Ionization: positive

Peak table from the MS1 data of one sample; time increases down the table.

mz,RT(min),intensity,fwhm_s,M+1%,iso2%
759.572,3.94,3.8e3,5,-,-
412.777,3.94,2.3e3,23,-,-
808.581,3.94,3.6e3,10,-,-
810.594,3.94,2.7e3,8,-,-
724.524,3.94,2.3e3,12,-,-
398.760,3.96,2.6e3,8,-,-
780.548,3.97,3.6e3,16,-,-
238.178,3.97,2.6e3,2,-,-
806.565,3.98,2.4e3,4,-,-
782.565,3.99,6.0e3,14,-,-
724.524,3.99,2.5e3,7,-,-
672.174,4.00,3.0e3,1,-,-
671.924,4.00,2.4e3,1,83,-
683.182,4.00,4.4e3,2,-,-
682.930,4.00,3.0e3,2,92,-
684.423,4.00,2.7e3,2,-,-
550.153,4.00,2.6e3,2,-,-
695.432,4.01,2.5e3,3,-,-
318.878,4.01,1.1e4,1,-,-
231.909,4.01,7.6e3,33,-,-
280.098,4.01,6.9e3,2,-,-
216.950,4.01,3.1e3,158,-,-
786.599,4.02,8.5e3,23,55,-
694.187,4.02,3.5e3,2,-,-
272.933,4.03,9.0e3,8,-,-
705.192,4.03,4.8e3,2,-,-
567.761,4.03,4.6e3,2,-,-
577.358,4.03,4.0e3,2,-,-
577.761,4.03,3.8e3,2,-,-
717.440,4.03,3.6e3,2,-,-
568.752,4.03,3.6e3,2,-,-
567.965,4.03,3.6e3,2,-,-
704.943,4.03,3.5e3,2,105,-
706.434,4.03,3.4e3,1,-,-
567.560,4.03,3.2e3,2,-,-
568.553,4.03,3.0e3,2,-,-
568.954,4.03,2.8e3,2,-,-
694.438,4.03,2.8e3,2,-,-
695.175,4.03,2.5e3,2,87,-
716.201,4.03,5.4e3,2,-,-
576.568,4.03,5.0e3,2,-,-
577.560,4.03,4.6e3,2,-,-
576.768,4.03,4.4e3,2,-,-
576.365,4.03,3.7e3,2,-,-
715.951,4.03,3.7e3,2,116,-
948.920,4.03,3.2e3,2,-,-
576.970,4.03,2.8e3,1,-,-
717.690,4.03,2.5e3,1,-,-
585.375,4.04,6.6e3,2,-,-
727.205,4.04,6.0e3,2,55,-
586.365,4.04,5.9e3,2,-,-
585.573,4.04,5.6e3,2,-,-
726.954,4.04,4.7e3,2,92,-
585.172,4.04,4.6e3,2,-,-
586.162,4.04,4.4e3,2,-,-
586.565,4.04,4.4e3,2,-,-
728.446,4.04,4.3e3,2,-,-
585.777,4.04,2.8e3,2,-,-
594.179,4.04,8.7e3,3,-,-
738.215,4.04,7.5e3,3,-,-
595.370,4.04,6.1e3,2,-,-
963.253,4.04,3.4e3,2,107,-
728.195,4.04,3.0e3,2,111,-
977.934,4.04,2.9e3,2,157,-
595.169,4.05,7.9e3,2,-,-
594.378,4.05,6.6e3,2,-,-
748.967,4.05,6.2e3,2,99,-
593.977,4.05,5.5e3,2,-,-
594.968,4.05,5.1e3,2,-,-
737.963,4.05,4.7e3,2,121,-
739.453,4.05,4.4e3,3,-,-
165.046,4.05,4.1e3,27,-,-
594.580,4.05,4.0e3,2,-,-
595.569,4.05,3.5e3,2,-,-
596.365,4.05,2.5e3,1,-,-
979.925,4.05,2.4e3,1,89,-
602.983,4.05,1.0e4,2,-,-
603.182,4.05,9.1e3,2,-,-
603.977,4.05,8.0e3,2,-,-
604.176,4.05,7.1e3,2,-,-
602.784,4.05,6.5e3,2,-,-
603.773,4.05,5.9e3,2,-,-
750.458,4.05,4.5e3,2,47,-
604.375,4.05,3.6e3,2,-,-
599.578,4.05,3.6e3,1,-,-
992.610,4.05,3.6e3,3,160,-
750.207,4.05,3.3e3,2,103,-
605.169,4.05,3.1e3,2,-,-
599.779,4.05,2.8e3,1,-,-
611.789,4.06,1.2e4,2,-,-
611.989,4.06,9.7e3,2,-,-
612.779,4.06,9.2e3,2,41,-
749.218,4.06,7.2e3,2,50,-
612.981,4.06,7.1e3,2,-,-
760.229,4.06,6.7e3,3,59,-
612.190,4.06,5.5e3,2,-,-
603.384,4.06,4.5e3,2,-,-
759.974,4.06,4.4e3,3,-,-
613.182,4.06,3.6e3,2,-,-
604.966,4.06,3.3e3,2,-,-
608.582,4.06,2.7e3,1,-,-
621.785,4.06,8.1e3,3,-,-
611.589,4.06,7.1e3,2,-,-
761.464,4.06,5.3e3,2,49,-
770.981,4.06,4.6e3,2,132,-
282.903,4.06,3.8e3,4,-,-
613.974,4.06,3.0e3,2,-,-
613.573,4.06,3.0e3,2,-,-
617.388,4.06,2.9e3,2,-,-
612.389,4.06,2.6e3,2,-,-
620.594,4.07,1.3e4,2,-,-
620.796,4.07,9.7e3,2,-,-
621.584,4.07,9.5e3,2,38,-
620.393,4.07,8.6e3,2,-,-
771.231,4.07,7.8e3,2,54,-
621.385,4.07,7.0e3,2,-,-
620.994,4.07,5.5e3,2,-,-
772.471,4.07,4.8e3,1,64,-
621.986,4.07,4.3e3,2,-,-
772.221,4.07,3.7e3,2,110,-
622.380,4.07,3.4e3,2,-,-
630.000,4.07,2.9e3,2,-,-
629.399,4.07,1.3e4,2,-,-
629.600,4.07,1.1e4,2,-,-
630.389,4.07,9.6e3,2,-,-
630.590,4.07,8.1e3,2,50,-
782.237,4.07,7.8e3,3,67,-
629.199,4.07,7.4e3,2,-,-
630.189,4.07,7.1e3,2,-,-
783.480,4.07,5.1e3,2,67,-
781.988,4.07,5.0e3,2,135,-
630.792,4.07,4.7e3,2,-,-
783.227,4.07,4.3e3,3,101,-
639.596,4.07,3.9e3,2,-,-
625.993,4.07,3.6e3,2,-,-
528.330,4.07,3.4e3,2,-,-
631.185,4.07,3.1e3,2,-,-
626.194,4.07,3.0e3,2,-,-
638.206,4.08,1.3e4,2,-,-
638.403,4.08,1.1e4,2,-,-
639.194,4.08,9.8e3,2,49,-
638.004,4.08,8.6e3,2,-,-
639.394,4.08,8.1e3,2,-,-
638.994,4.08,8.0e3,2,-,-
638.607,4.08,6.5e3,2,-,-
794.488,4.08,5.3e3,2,-,-
535.668,4.08,4.7e3,2,-,-
634.798,4.08,3.6e3,2,-,-
631.382,4.08,3.5e3,2,-,-
528.498,4.08,3.1e3,2,-,-
534.844,4.08,3.0e3,2,-,-
536.495,4.08,2.6e3,2,-,-
535.012,4.08,2.6e3,2,-,-
639.989,4.08,2.5e3,2,-,-
647.211,4.08,1.2e4,2,-,-
804.254,4.08,7.2e3,2,88,-
793.244,4.08,6.8e3,2,66,-
647.800,4.08,6.8e3,2,49,-
805.740,4.08,5.2e3,2,-,-
792.994,4.08,4.6e3,3,133,-
542.014,4.08,3.9e3,2,100,-
794.233,4.08,3.9e3,2,110,-
542.838,4.08,3.8e3,2,140,-
638.806,4.08,3.1e3,2,-,-
535.501,4.08,2.9e3,2,107,-
543.668,4.08,2.7e3,2,-,-
784.714,4.08,2.4e3,2,-,-
647.009,4.09,1.3e4,3,-,-
648.003,4.09,1.1e4,3,-,-
948.782,4.09,1.0e4,3,-,-
648.201,4.09,8.4e3,2,-,-
804.506,4.09,8.0e3,3,-,-
646.807,4.09,7.4e3,3,-,-
805.490,4.09,7.3e3,2,-,-
647.409,4.09,7.0e3,3,-,-
550.345,4.09,6.3e3,2,75,-
648.996,4.09,4.9e3,2,-,-
803.997,4.09,4.7e3,2,-,-
649.192,4.09,4.1e3,2,-,-
542.184,4.09,4.0e3,2,-,-
551.338,4.09,3.7e3,2,-,-
652.406,4.09,3.2e3,2,-,-
647.608,4.09,3.0e3,2,-,-
643.604,4.09,3.0e3,2,-,-
549.351,4.09,3.0e3,1,100,-
643.807,4.09,2.8e3,2,-,-
759.566,4.09,2.4e3,2,-,-
655.815,4.09,1.3e4,2,-,-
656.017,4.09,1.1e4,2,-,-
656.804,4.09,9.8e3,2,46,-
657.005,4.09,8.9e3,2,39,-
655.611,4.09,7.2e3,2,-,-
656.606,4.09,6.6e3,2,-,-
656.215,4.09,6.6e3,2,-,-
815.259,4.09,6.5e3,3,60,-
543.006,4.09,5.5e3,2,-,-
549.520,4.09,5.3e3,2,56,-
550.176,4.09,5.2e3,2,104,-
549.685,4.09,5.2e3,2,-,-
648.398,4.09,4.8e3,3,-,-
816.499,4.09,4.7e3,3,-,-
657.205,4.09,4.6e3,2,-,-
666.013,4.09,4.5e3,2,-,-
815.006,4.09,4.2e3,2,151,-
551.171,4.09,4.1e3,2,-,-
816.247,4.09,3.2e3,2,126,-
656.415,4.09,3.1e3,2,-,-
546.848,4.09,2.8e3,1,-,-
657.599,4.09,2.7e3,2,-,-
546.681,4.09,2.7e3,2,-,-
664.620,4.10,1.2e4,2,-,-
664.821,4.10,1.1e4,2,-,-
665.612,4.10,1.1e4,2,-,-
557.681,4.10,9.4e3,2,-,-
665.811,4.10,8.1e3,2,40,-
557.027,4.10,7.2e3,2,-,-
664.419,4.10,7.2e3,2,-,-
665.411,4.10,7.1e3,2,46,-
665.022,4.10,6.9e3,2,-,-
556.854,4.10,6.2e3,2,73,-
838.507,4.10,5.9e3,2,-,-
826.766,4.10,4.7e3,3,-,-
827.506,4.10,4.6e3,3,-,-
666.607,4.10,4.1e3,2,-,-
556.691,4.10,4.1e3,2,111,-
558.016,4.10,4.0e3,2,-,-
826.019,4.10,3.8e3,2,159,-
665.219,4.10,3.6e3,1,-,-
558.342,4.10,3.3e3,2,127,-
917.476,4.10,3.2e3,3,-,-
554.018,4.10,3.0e3,1,-,-
661.214,4.10,2.9e3,2,-,-
673.425,4.10,1.2e4,2,-,-
673.625,4.10,1.0e4,2,-,-
674.416,4.10,8.8e3,2,40,-
564.195,4.10,7.9e3,2,59,-
837.274,4.10,7.7e3,2,60,-
674.617,4.10,7.4e3,2,45,-
674.218,4.10,6.9e3,2,-,-
673.826,4.10,5.9e3,2,-,-
673.225,4.10,5.8e3,2,-,-
564.850,4.10,5.7e3,2,147,-
557.511,4.10,5.5e3,2,114,-
827.758,4.10,4.5e3,2,-,-
565.848,4.10,4.3e3,2,-,-
564.028,4.10,4.3e3,2,141,-
674.026,4.10,3.8e3,2,-,-
565.678,4.10,3.6e3,2,113,-
675.210,4.10,3.6e3,2,-,-
788.616,4.10,3.4e3,10,-,-
562.181,4.10,3.3e3,2,-,-
670.017,4.10,3.3e3,1,-,-
561.354,4.10,3.0e3,1,-,-
670.219,4.10,2.9e3,2,-,-
569.517,4.10,2.8e3,2,-,-
561.187,4.10,2.3e3,1,-,-
682.230,4.11,1.1e4,2,-,-
682.431,4.11,9.6e3,2,-,-
565.018,4.11,7.7e3,3,74,-
683.424,4.11,7.3e3,2,-,-
683.024,4.11,7.2e3,2,-,-
848.280,4.11,7.0e3,2,-,-
572.191,4.11,6.7e3,2,117,-
682.028,4.11,6.4e3,2,-,-
837.523,4.11,6.3e3,2,-,-
682.630,4.11,6.2e3,2,-,-
683.623,4.11,4.7e3,2,-,-
674.815,4.11,4.3e3,2,-,-
859.041,4.11,4.0e3,2,167,-
848.024,4.11,4.0e3,2,123,-
849.515,4.11,3.8e3,2,-,-
568.693,4.11,3.7e3,2,64,-
684.217,4.11,3.6e3,2,-,-
569.685,4.11,3.2e3,2,-,-
849.267,4.11,2.9e3,2,138,-
678.824,4.11,2.5e3,1,-,-
691.036,4.12,1.0e4,2,-,-
579.696,4.12,9.4e3,2,64,-
572.355,4.12,9.0e3,2,55,-
857.097,4.12,8.4e3,2,-,-
683.224,4.12,8.3e3,3,-,-
571.531,4.12,8.1e3,2,56,-
692.026,4.12,8.1e3,2,46,-
692.229,4.12,7.8e3,2,-,-
859.285,4.12,6.7e3,2,68,-
579.530,4.12,6.5e3,2,141,-
691.828,4.12,5.6e3,2,-,-
692.425,4.12,4.8e3,2,-,-
571.364,4.12,4.4e3,2,168,-
576.198,4.12,3.8e3,2,-,-
576.856,4.12,3.4e3,1,-,-
580.356,4.12,3.2e3,2,160,-
684.419,4.12,3.1e3,2,-,-
587.199,4.12,1.1e4,2,41,-
699.840,4.12,1.0e4,2,-,-
691.235,4.12,9.8e3,2,-,-
578.869,4.12,8.7e3,3,70,-
700.831,4.12,7.6e3,2,-,-
870.543,4.12,7.0e3,2,-,-
691.437,4.12,6.2e3,2,-,-
690.832,4.12,6.0e3,2,-,-
700.633,4.12,5.8e3,2,-,-
578.702,4.12,5.7e3,2,145,-
296.119,4.12,5.0e3,2,-,-
860.525,4.12,4.6e3,2,-,-
693.220,4.12,4.5e3,1,-,-
701.231,4.12,4.0e3,2,-,-
871.782,4.12,3.9e3,2,-,-
871.528,4.12,3.9e3,2,-,-
691.636,4.12,3.9e3,2,-,-
870.039,4.12,3.6e3,2,-,-
687.630,4.12,2.5e3,1,-,-
701.433,4.12,2.5e3,1,-,-
594.371,4.13,1.0e4,2,64,-
593.712,4.13,1.0e4,2,-,-
587.032,4.13,9.1e3,2,62,-
700.043,4.13,8.8e3,2,-,-
586.206,4.13,8.8e3,3,77,-
708.847,4.13,8.5e3,2,-,-
701.034,4.13,6.9e3,3,-,-
709.637,4.13,6.8e3,2,-,-
594.206,4.13,6.8e3,2,136,-
709.838,4.13,6.4e3,2,-,-
700.242,4.13,6.3e3,2,-,-
709.046,4.13,6.1e3,2,-,-
586.866,4.13,6.1e3,2,93,-
595.199,4.13,5.6e3,2,-,-
870.294,4.13,5.5e3,2,74,-
586.043,4.13,5.4e3,2,166,-
699.640,4.13,5.2e3,3,-,-
709.438,4.13,5.2e3,2,-,-
587.861,4.13,4.5e3,2,77,-
593.377,4.13,4.4e3,2,112,-
882.535,4.13,4.2e3,2,-,-
829.722,4.13,4.0e3,3,-,-
590.704,4.13,4.0e3,2,-,-
701.826,4.13,3.4e3,1,-,-
584.193,4.13,3.3e3,2,-,-
583.367,4.13,3.2e3,1,-,-
595.531,4.13,2.9e3,2,-,-
591.698,4.13,2.8e3,1,-,-
709.249,4.13,2.7e3,2,-,-
593.546,4.13,9.8e3,2,42,-
299.111,4.13,8.8e3,3,-,-
600.882,4.13,8.2e3,2,79,-
708.646,4.13,8.1e3,3,-,-
717.653,4.13,7.0e3,2,-,-
717.853,4.13,5.6e3,2,-,-
892.297,4.13,5.2e3,2,-,-
881.303,4.13,5.0e3,3,90,-
600.713,4.13,4.8e3,2,173,-
708.444,4.13,4.7e3,2,-,-
602.536,4.13,4.4e3,2,-,-
602.701,4.13,4.4e3,2,-,-
717.248,4.13,4.0e3,2,-,-
893.548,4.13,3.9e3,3,68,-
718.844,4.13,3.7e3,3,-,-
710.037,4.13,3.6e3,2,-,-
719.436,4.13,3.0e3,2,-,-
710.829,4.13,2.7e3,1,-,-
892.055,4.13,2.6e3,2,167,-
710.629,4.13,2.6e3,2,-,-
601.706,4.14,9.9e3,3,57,-
609.044,4.14,8.9e3,2,62,-
717.450,4.14,7.4e3,2,-,-
718.446,4.14,6.7e3,3,-,-
726.456,4.14,6.0e3,2,-,-
601.541,4.14,6.0e3,2,156,-
718.642,4.14,5.8e3,2,-,-
727.247,4.14,5.3e3,3,-,-
718.243,4.14,4.2e3,3,-,-
727.051,4.14,4.2e3,2,-,-
903.311,4.14,3.8e3,3,86,-
904.552,4.14,3.4e3,2,-,-
893.802,4.14,3.3e3,2,-,-
915.553,4.14,3.3e3,4,-,-
605.549,4.14,3.3e3,2,-,-
726.058,4.14,3.1e3,2,-,-
718.053,4.14,3.1e3,2,-,-
736.454,4.14,3.1e3,3,-,-
606.208,4.14,2.9e3,1,-,-
608.218,4.14,8.5e3,2,71,-
615.724,4.14,8.3e3,2,64,-
615.558,4.14,7.3e3,2,67,-
988.650,4.14,7.2e3,4,-,-
726.256,4.14,6.3e3,2,-,-
988.825,4.14,5.6e3,3,-,-
727.448,4.14,5.3e3,2,-,-
736.053,4.14,4.9e3,2,-,-
726.658,4.14,4.8e3,2,-,-
914.314,4.14,4.4e3,2,-,-
608.051,4.14,4.4e3,3,163,-
903.561,4.14,4.4e3,2,-,-
610.037,4.14,4.2e3,2,-,-
612.716,4.14,2.8e3,2,-,-
768.552,4.14,2.7e3,20,-,-
991.001,4.14,2.5e3,3,-,-
616.385,4.15,7.1e3,2,74,-
623.719,4.15,6.5e3,2,71,-
735.061,4.15,5.8e3,2,-,-
